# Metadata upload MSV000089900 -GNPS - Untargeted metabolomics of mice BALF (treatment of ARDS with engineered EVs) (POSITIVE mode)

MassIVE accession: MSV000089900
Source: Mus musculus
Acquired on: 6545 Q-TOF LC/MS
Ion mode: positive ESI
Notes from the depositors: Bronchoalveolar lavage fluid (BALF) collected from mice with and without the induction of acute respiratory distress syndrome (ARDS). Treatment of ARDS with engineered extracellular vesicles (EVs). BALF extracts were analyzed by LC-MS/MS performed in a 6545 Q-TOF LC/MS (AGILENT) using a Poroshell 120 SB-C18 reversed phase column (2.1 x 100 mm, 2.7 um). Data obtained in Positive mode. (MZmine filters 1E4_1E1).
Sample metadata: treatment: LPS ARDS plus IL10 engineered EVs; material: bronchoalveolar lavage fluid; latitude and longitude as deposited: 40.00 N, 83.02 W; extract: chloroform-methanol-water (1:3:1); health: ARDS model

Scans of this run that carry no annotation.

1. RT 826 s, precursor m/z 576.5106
(100.9985 1);(409.0086 3);(487.5569 2);(515.8525 1);(544.1513 3);(545.0511 1);(555.9626 1);(558.1527 11);(564.5347 2);(576.5106 100)

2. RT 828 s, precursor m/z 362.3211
(70.0653 1);(132.0986 2);(256.2621 15);(278.8727 1);(282.2571 1);(283.2655 1);(300.2882 24);(318.2938 1);(344.2976 3);(362.3245 100)

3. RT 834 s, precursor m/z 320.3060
(148.1796 5);(169.1539 2);(200.0143 1);(257.0399 2);(282.1282 8);(285.1890 4);(301.9699 1);(302.2296 3);(302.3632 2);(320.3057 100)

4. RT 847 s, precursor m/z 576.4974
(186.2193 8);(195.1377 8);(210.1095 5);(452.5307 9);(536.9620 9);(537.6885 12);(571.1618 13);(572.6616 7);(574.0594 11);(576.4958 100)

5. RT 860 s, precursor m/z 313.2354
(123.0788 8);(179.1407 10);(245.1087 14);(257.1555 9);(262.9819 9);(280.9763 8);(281.1497 18);(295.0257 9);(295.0568 11);(313.2353 100)

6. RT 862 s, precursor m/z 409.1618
(61.0361 20);(83.0123 12);(113.0377 15);(156.9575 8);(158.9637 13);(209.0225 9);(289.1790 8);(320.6558 18);(363.1834 9);(409.1631 100)

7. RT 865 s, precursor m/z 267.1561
(88.9810 17);(89.0595 100);(107.0498 41);(123.1136 14);(129.0522 18);(149.0547 18);(188.9749 51);(216.9402 34);(220.8839 26);(249.1325 12)

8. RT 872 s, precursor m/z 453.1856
(233.0658 4);(245.7971 5);(375.9681 2);(388.8052 2);(391.9431 2);(413.6550 2);(417.8215 2);(421.1284 2);(445.0762 3);(453.1846 100)

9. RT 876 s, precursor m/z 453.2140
(239.1602 46);(278.1704 50);(344.8157 59);(375.7332 53);(376.9481 97);(389.2866 94);(421.1522 50);(421.1904 74);(428.9901 44);(446.8722 100)

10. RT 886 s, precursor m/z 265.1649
(87.0478 18);(135.0744 34);(177.1102 61);(187.1502 17);(214.9762 34);(221.1384 100);(222.8208 22);(229.0049 36);(237.1378 28);(243.1519 53)

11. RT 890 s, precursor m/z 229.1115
(98.1038 15);(124.0804 16);(162.9794 22);(188.0982 42);(196.9840 16);(197.0829 100);(197.1199 6);(197.8728 8);(229.1144 86)

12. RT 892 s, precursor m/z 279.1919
(124.0800 6);(215.0574 7);(219.2104 4);(221.1332 4);(229.1096 18);(235.1469 6);(247.0839 9);(247.1574 29);(261.1349 7);(279.1942 100)
